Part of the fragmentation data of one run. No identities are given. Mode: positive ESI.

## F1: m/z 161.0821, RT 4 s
120.056/100;161.082/97;93.045/70;68.050/32;121.064/29;
95.061/25;134.071/24;119.061/14;96.045/13;79.029/9;
54.035/8;111.055/7;66.991/5

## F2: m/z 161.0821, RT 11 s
161.082/100;120.056/89;93.045/62;68.050/32;121.063/24;
95.061/13;119.061/12;79.029/11;96.045/10;134.072/10;
54.034/9;78.034/8;108.055/6;92.050/6

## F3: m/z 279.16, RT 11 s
64.011/100;149.023/55;179.803/8;101.084/7;97.998/6;
159.883/6;57.979/5

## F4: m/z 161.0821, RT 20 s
161.082/100;120.056/88;93.045/61;68.050/33;95.061/27;
96.045/24;134.071/24;121.064/21;119.060/20;79.029/10;
54.035/10;111.055/9;69.045/8;157.017/6

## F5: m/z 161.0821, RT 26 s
161.082/100;120.056/77;93.045/63;68.050/38;96.045/37;
121.064/29;95.061/22;134.071/10;69.045/9;119.061/9;
111.055/7;120.917/6;126.073/6;90.868/6

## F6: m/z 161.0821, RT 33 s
161.082/100;120.056/78;93.045/57;68.050/38;96.045/25;
121.064/25;134.071/21;95.061/20;119.061/19;79.030/10;
69.045/9;54.035/6;67.030/5;92.050/5

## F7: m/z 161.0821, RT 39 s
161.082/100;120.056/72;93.045/49;68.050/45;121.064/29;
96.045/20;119.060/20;134.071/19;95.061/12;54.034/9;
79.030/8;69.045/6;116.944/6

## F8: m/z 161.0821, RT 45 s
161.082/100;120.056/77;93.045/69;134.071/29;68.050/29;
96.045/28;121.064/25;95.060/24;119.060/9;54.034/9;
79.029/8;66.887/5;61.057/5

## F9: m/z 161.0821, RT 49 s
161.082/100;120.055/77;93.045/52;121.063/37;68.050/30;
134.071/22;79.029/19;96.044/18;119.060/14;95.060/14;
105.070/10;54.034/9;119.085/9;111.055/7

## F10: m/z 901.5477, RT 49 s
545.218/100;573.213/26;499.213/24;529.223/24;546.221/24;
517.223/23;605.239/12;555.202/7;574.216/7;518.229/6;
527.208/6;535.235/6;530.227/5;500.212/5

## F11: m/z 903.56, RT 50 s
546.221/100;545.219/52;547.219/31;574.216/27;500.217/25;
530.227/23;519.237/22;518.228/21;460.225/18;499.213/17;
517.223/15;529.223/15;573.213/13;492.254/12

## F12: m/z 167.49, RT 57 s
134.920/100;79.022/54;157.011/41;152.930/37;78.014/27;
61.011/24;90.948/19;116.909/18;62.991/17;150.951/16;
71.930/13;72.938/10;134.956/10;114.986/8

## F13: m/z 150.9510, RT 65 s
61.011/100;120.941/38;150.951/31;135.928/23;138.951/20;
72.938/19;90.948/10;132.102/8;105.917/8;102.930/6;
109.015/5;117.917/4;62.019/3;107.960/3

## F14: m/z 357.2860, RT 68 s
227.175/100;114.091/91;244.202/55;357.286/44;340.259/35;
131.118/32;209.165/20;96.081/17;322.249/12;339.275/10;
226.191/9;228.179/8;113.108/6;245.205/5

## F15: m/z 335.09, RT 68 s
145.026/100;185.042/37;191.953/8;146.029/8;123.044/4;
128.824/2;268.090/2;315.701/2;86.923/2

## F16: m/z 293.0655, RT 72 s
221.044/100;219.065/99;247.060/97;159.044/90;187.039/86;
215.034/68;275.055/48;263.055/47;85.029/42;193.049/41;
205.049/41;293.066/37;195.029/36;233.044/34

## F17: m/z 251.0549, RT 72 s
205.049/100;233.044/70;219.029/39;177.054/34;175.039/24;
191.034/24;233.126/18;147.044/14;234.048/8;173.023/8;
206.053/8;190.025/8;119.049/6;149.060/5

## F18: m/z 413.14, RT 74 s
203.053/100;413.141/16;233.078/8;137.059/6;174.128/3;
281.809/3;88.920/3

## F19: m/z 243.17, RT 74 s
114.092/100;85.065/37;113.060/27;131.118/14;115.095/5;
140.047/4;181.049/4;155.070/3;208.133/3;84.960/3;
165.054/2;86.069/2;96.081/2;207.065/1

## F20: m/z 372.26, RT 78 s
89.060/100;294.956/47;133.086/35;225.886/10;223.889/6;
78.113/5;260.760/5

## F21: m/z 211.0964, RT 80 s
167.070/100;137.060/25;149.060/7;168.074/3;181.086/3;
178.058/3;170.914/2;150.951/2;147.044/2;121.065/2;
205.928/2;188.926/2;177.916/2;93.070/2

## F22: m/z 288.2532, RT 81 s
102.092/100;288.253/37;202.180/22;62.061/13;69.070/9;
184.170/5;85.065/4;123.117/4;103.095/4;128.107/4;
146.117/2;84.081/2

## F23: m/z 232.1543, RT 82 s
114.091/100;214.144/26;132.102/19;55.055/5;96.081/5;
101.060/5;115.095/4;69.070/4;115.075/3;215.146/3;
83.049/2;97.065/1

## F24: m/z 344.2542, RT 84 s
114.092/100;227.175/36;131.118/19;326.243/16;244.202/15;
228.159/13;327.225/12;89.060/10;96.081/6;209.081/5;
181.049/4;214.144/4;115.095/4;133.086/3

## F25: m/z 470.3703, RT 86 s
114.092/100;227.175/85;470.370/47;244.202/44;357.286/43;
209.165/41;340.260/40;322.249/30;453.344/25;96.081/23;
226.191/20;452.359/17;131.118/15;228.158/13

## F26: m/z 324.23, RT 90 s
194.118/100;152.107/94;114.091/70;176.107/38;131.118/21;
263.942/21;246.940/18;166.123/14;193.134/13;228.928/13;
110.060/8;98.060/8;230.909/6;153.110/6

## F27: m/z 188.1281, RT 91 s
114.092/100;144.947/15;88.022/14;79.022/13;165.007/10;
137.012/8;155.034/7;83.086/4;115.095/3;127.039/3;
131.950/3;149.961/2;55.935/2;155.022/2

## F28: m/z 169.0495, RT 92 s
141.055/100;169.049/38;109.029/29;126.031/19;111.044/10;
142.058/5;81.034/5;155.034/4;93.034/4;125.060/4;
154.026/4;134.920/3;65.039/3;111.008/2

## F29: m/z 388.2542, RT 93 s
89.060/100;133.086/33;114.091/3;87.045/2;306.102/2;
90.064/2;177.113/2;337.860/2

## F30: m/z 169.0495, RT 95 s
141.055/100;169.049/36;109.029/29;126.031/17;134.920/7;
142.058/5;81.034/5;111.044/3;61.011/3;154.026/3;
152.930/3;155.034/3;79.022/2;150.951/2

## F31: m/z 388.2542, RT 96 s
89.060/100;133.086/33;87.044/3;125.846/3;324.901/2

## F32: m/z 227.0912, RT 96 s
181.049/100;73.029/44;140.047/43;155.070/34;209.081/16;
123.044/8;182.053/8;167.003/5;55.019/5;181.083/4;
114.091/4;95.050/3;156.074/3;141.050/3

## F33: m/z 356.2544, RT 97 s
114.092/100;208.133/21;85.065/13;227.175/13;131.118/12;
113.060/10;96.081/8;244.202/6;190.123/5;115.095/4;
113.107/3;207.149/2;166.122/2;69.070/2

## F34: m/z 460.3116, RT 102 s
89.060/100;133.086/33;205.047/8;87.044/4

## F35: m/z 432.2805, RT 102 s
89.060/100;133.086/31;63.917/15;87.045/4;90.063/1;
134.089/1

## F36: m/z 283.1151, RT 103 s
283.115/100;65.057/21;89.060/8;224.927/6;200.201/4

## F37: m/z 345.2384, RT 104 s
114.091/100;228.159/61;327.227/25;132.102/17;245.186/17;
227.175/8;96.081/7;229.163/6;115.095/4;115.075/4;
69.070/3;328.231/3;214.143/3;137.060/2

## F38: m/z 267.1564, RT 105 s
267.157/100;91.058/10;73.047/8;239.146/5;208.091/3;
144.947/3;136.066/2;87.974/2

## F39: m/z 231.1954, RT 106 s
83.086/100;95.086/57;177.164/55;121.101/48;111.081/36;
107.086/35;81.070/28;69.070/28;55.055/22;226.954/15;
135.117/14;109.101/12;93.070/12;57.034/9

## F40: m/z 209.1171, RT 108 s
149.096/100;131.085/64;191.106/55;209.117/42;145.101/39;
163.112/34;121.065/34;203.938/31;107.086/25;121.101/25;
165.091/19;93.070/19;71.050/17;177.055/15

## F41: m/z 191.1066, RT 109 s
191.106/100;131.086/100;145.101/58;173.096/39;163.075/29;
149.096/26;61.011/21;119.086/17;150.951/16;147.080/14;
107.086/14;105.070/13;91.055/11;117.070/10

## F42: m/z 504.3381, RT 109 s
89.060/100;133.086/33;87.044/4;460.845/3;447.254/3;
123.077/2;139.910/2

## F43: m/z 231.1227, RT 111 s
83.086/100;111.081/36;175.096/18;157.086/17;55.055/14;
57.034/14;69.070/14;231.121/6;93.070/5;139.076/5;
129.091/5;95.086/4;121.065/4;84.089/4

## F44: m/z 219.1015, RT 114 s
189.091/100;174.067/48;201.091/45;219.101/44;159.080/34;
131.086/30;157.065/24;169.064/16;141.070/16;192.962/16;
129.070/15;186.067/14;134.956/14;190.094/12

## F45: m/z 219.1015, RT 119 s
189.091/100;174.067/47;219.101/39;201.091/39;159.080/29;
131.086/28;157.065/17;169.065/15;141.070/14;192.962/14;
175.075/13;129.070/12;186.068/12;134.956/11

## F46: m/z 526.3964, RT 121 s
114.092/100;227.175/20;228.159/15;340.258/8;341.242/7;
244.202/7;209.165/6;357.286/6;131.118/5;226.191/4;
339.275/4;322.247/4;96.081/4;113.107/3

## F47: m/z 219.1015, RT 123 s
189.091/100;174.068/46;201.091/42;219.101/41;159.080/32;
131.086/27;169.064/18;141.070/17;157.065/16;192.962/12;
175.075/12;129.070/12;186.067/11;190.095/10

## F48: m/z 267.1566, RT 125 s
267.157/100;91.058/14;73.047/11;208.091/6;220.883/4;
239.145/3;151.193/3;62.077/3

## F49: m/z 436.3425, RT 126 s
63.983/100;149.024/38;63.980/13;423.848/10;434.282/8;
80.946/7;404.652/7;334.085/7;71.086/6;136.144/6;
90.040/6

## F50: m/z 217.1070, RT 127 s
155.070/100;111.044/62;173.081/43;217.107/22;83.050/19;
101.060/15;129.055/12;55.055/10;89.060/9;157.011/8;
156.073/8;127.075/7;85.065/6;87.044/5

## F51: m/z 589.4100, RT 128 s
589.413/100;63.701/3

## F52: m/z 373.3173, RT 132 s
114.091/100;294.955/36;65.319/27;65.315/11;69.697/6;
84.112/6;89.505/6;54.860/6;89.294/5;82.178/5

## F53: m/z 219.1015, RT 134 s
189.091/100;174.067/43;219.101/43;201.091/37;159.080/28;
131.085/27;157.065/17;141.070/15;175.075/12;186.067/12;
169.064/12;129.070/12;190.094/10;158.073/7

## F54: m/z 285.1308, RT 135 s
285.132/100;114.091/35;229.092/19;247.102/9;241.751/5;
71.880/4;161.097/4;55.935/4;185.776/4;65.961/4

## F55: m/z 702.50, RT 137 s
701.493/100;702.496/84

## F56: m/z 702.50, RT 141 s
702.496/100;64.223/3

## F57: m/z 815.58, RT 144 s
815.581/100;64.024/5;64.021/1

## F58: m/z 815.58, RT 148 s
815.580/100;64.026/5;64.022/3;429.428/1;333.676/1;
119.838/1

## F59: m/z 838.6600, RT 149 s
114.091/100;209.165/84;322.248/82;228.159/48;435.332/46;
341.243/45;793.596/43;792.594/40;436.337/25;548.416/23;
96.081/23;323.254/22;774.588/22;452.360/21

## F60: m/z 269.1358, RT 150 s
229.052/100;151.977/26;165.036/19;129.971/16;72.938/16;
90.948/16;173.998/14;133.966/13;269.136/11;55.935/11;
245.047/5;81.070/5;198.034/4;69.070/4

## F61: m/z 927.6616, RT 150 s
927.662/100

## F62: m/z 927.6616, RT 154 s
927.661/100;64.394/4

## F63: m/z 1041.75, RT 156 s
1041.748/100;1040.746/83

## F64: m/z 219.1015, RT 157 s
189.091/100;174.067/45;219.101/44;201.091/42;159.080/28;
131.086/27;157.065/19;141.070/16;169.065/14;129.070/12;
186.067/12;175.075/12;190.094/10;191.107/7

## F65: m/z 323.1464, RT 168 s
323.147/100;63.902/46;63.898/24;114.092/7;68.020/4

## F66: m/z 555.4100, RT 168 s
114.091/100;228.159/44;341.242/16;227.175/11;209.164/10;
245.185/9;340.260/7;322.248/6;358.270/6;453.342/6;
471.352/5;96.081/4;454.330/2;115.095/2

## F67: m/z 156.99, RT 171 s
125.002/100;115.964/63;106.992/62;97.008/32;74.938/19;
133.974/15;78.997/9;126.955/8;92.948/6;53.940/6;
110.071/5;133.950/4;114.965/3;144.966/3

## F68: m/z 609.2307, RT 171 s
412.149/100;394.137/28;114.091/20;397.125/18;413.153/18;
382.138/17;175.036/8;609.228/7;379.115/7;411.141/7;
381.132/6;425.157/5;363.121/5;441.494/5

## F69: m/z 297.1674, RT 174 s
297.165/100;273.901/89;65.077/59;122.950/51

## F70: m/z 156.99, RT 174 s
125.002/100;106.992/62;115.964/55;97.008/29;74.938/15;
133.974/13;78.997/9;126.955/9;53.940/5;92.948/5;
110.071/5;133.950/5;72.938/3;144.966/3

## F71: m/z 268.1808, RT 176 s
74.097/100;195.091/46;268.180/16;175.123/12;196.095/5;
63.982/3;75.100/3;63.986/2

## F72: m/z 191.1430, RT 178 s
191.143/100;109.101/71;107.086/67;173.132/54;121.101/53;
131.085/44;135.080/44;133.101/32;71.050/28;147.116/26;
105.070/23;149.132/23;123.080/19;105.963/17

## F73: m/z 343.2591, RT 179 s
114.091/100;228.159/18;98.097/12;132.102/7;245.186/6;
227.175/5;115.095/3;113.108/3;69.070/3;115.076/2;
211.181/2

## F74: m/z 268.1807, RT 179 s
74.097/100;195.092/42;175.122/13;268.179/12;196.095/5;
81.070/2;75.100/2;91.058/2;69.071/1;220.883/1;
73.047/1;148.914/1

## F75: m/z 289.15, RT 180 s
195.092/100;196.095/25;289.152/24;94.065/12;92.050/2;
197.098/1;135.080/1;95.069/1

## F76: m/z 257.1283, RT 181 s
229.133/100;242.105/72;228.089/56;229.098/47;230.118/43;
257.128/36;164.071/35;212.107/29;202.123/26;234.952/24;
201.139/16;122.060/15;197.084/15;184.112/15

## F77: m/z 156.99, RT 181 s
125.003/100;115.964/67;106.992/64;97.008/30;74.938/21;
133.975/16;78.997/11;126.955/7;92.948/7;53.940/6;
110.072/5;133.950/4;113.964/4;72.938/3

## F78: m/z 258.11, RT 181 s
258.112/100;230.117/59;202.122/44;242.104/43;229.134/42;
164.070/32;212.107/30;225.886/27;229.096/25;234.952/21;
228.089/20;207.876/19;122.060/18;230.138/16

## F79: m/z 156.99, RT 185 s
125.002/100;115.964/68;106.992/65;97.008/30;74.938/20;
133.974/16;78.997/12;126.955/9;92.948/7;53.940/7;
110.071/5;133.950/4;63.982/4;72.938/4

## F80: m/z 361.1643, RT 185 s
151.039/100;153.054/81;137.060/68;125.060/39;159.080/33;
191.107/32;189.091/28;131.086/11;145.065/9;165.090/9;
114.092/8;177.054/8;52.005/7;93.034/6

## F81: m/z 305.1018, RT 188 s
275.054/100;245.081/65;235.096/29;220.073/25;263.092/17;
290.078/14;276.058/10;248.068/6;234.088/6;272.067/6;
203.071/6;230.057/6;305.103/5;257.046/4

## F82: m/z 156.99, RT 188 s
125.003/100;115.964/71;106.992/63;97.008/30;74.938/21;
133.975/18;78.997/12;126.955/9;92.948/7;53.940/6;
110.071/5;133.950/4;72.938/4;113.964/4

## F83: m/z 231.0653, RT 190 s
129.070/100;157.065/63;173.060/57;185.060/34;187.075/32;
143.049/13;231.066/11;130.073/11;226.953/10;213.054/8;
203.938/7;114.092/6;174.063/4;172.052/3

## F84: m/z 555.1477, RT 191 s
555.148/100;135.044/46;375.084/17;203.070/16;335.093/8;
161.059/5;114.091/5;203.052/5;173.061/4;155.164/4;
353.104/4;179.053/3

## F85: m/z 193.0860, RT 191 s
161.060/100;133.065/86;105.070/57;193.086/10;115.054/9;
162.063/8;143.060/8;134.068/5;106.074/3;133.101/2;
55.018/2;103.054/2;79.055/2;107.960/2

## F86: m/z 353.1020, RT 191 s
135.044/100;203.070/63;161.059/27;277.086/27;275.070/17;
305.081/16;131.049/15;247.075/15;163.039/14;187.038/14;
219.080/13;175.039/13;213.055/8;160.052/7

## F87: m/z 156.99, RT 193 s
125.003/100;115.964/77;106.992/62;97.008/27;74.938/22;
133.975/18;78.997/11;126.956/8;92.948/8;53.940/6;
110.072/5;72.938/4;113.964/4;133.950/4

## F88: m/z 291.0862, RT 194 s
273.075/100;229.086/71;241.049/58;259.060/53;291.086/33;
247.096/32;214.062/19;274.078/9;217.049/9;173.060/4;
230.088/4;133.101/4;93.070/4;277.071/3

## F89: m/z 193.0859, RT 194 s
133.065/100;161.060/97;105.070/71;193.086/18;63.985/16;
133.101/15;63.981/13;147.117/9;115.055/9;107.960/8;
135.081/8;162.063/8;93.070/8;135.044/5

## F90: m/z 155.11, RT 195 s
113.964/100;72.938/53;131.974/31;90.948/18;95.086/6;
67.055/3;71.086/3;109.101/3;85.029/2;110.072/2;
114.966/2;71.050/2;108.958/2;99.081/2

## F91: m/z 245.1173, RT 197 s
171.117/100;199.112/77;189.127/74;161.133/68;227.107/47;
217.123/38;119.086/38;156.093/37;143.086/30;157.101/28;
133.101/27;147.117/26;105.070/25;83.086/24

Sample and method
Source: Euphorbiaceae
Acquired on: Q-Exactive Plus
Study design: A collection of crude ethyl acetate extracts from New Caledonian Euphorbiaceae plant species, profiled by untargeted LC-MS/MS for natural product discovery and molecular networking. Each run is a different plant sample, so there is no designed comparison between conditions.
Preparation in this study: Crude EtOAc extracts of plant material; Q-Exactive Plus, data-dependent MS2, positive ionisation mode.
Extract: ethyl acetate
Setting: New Caledonia
Method: Q-Exactive Plus, ddMS2, positive mode
Material: plant crude extract
Data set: New Caledonian Euphorbiaceae part1
Keywords: euphorbiaceae, new-caledonia
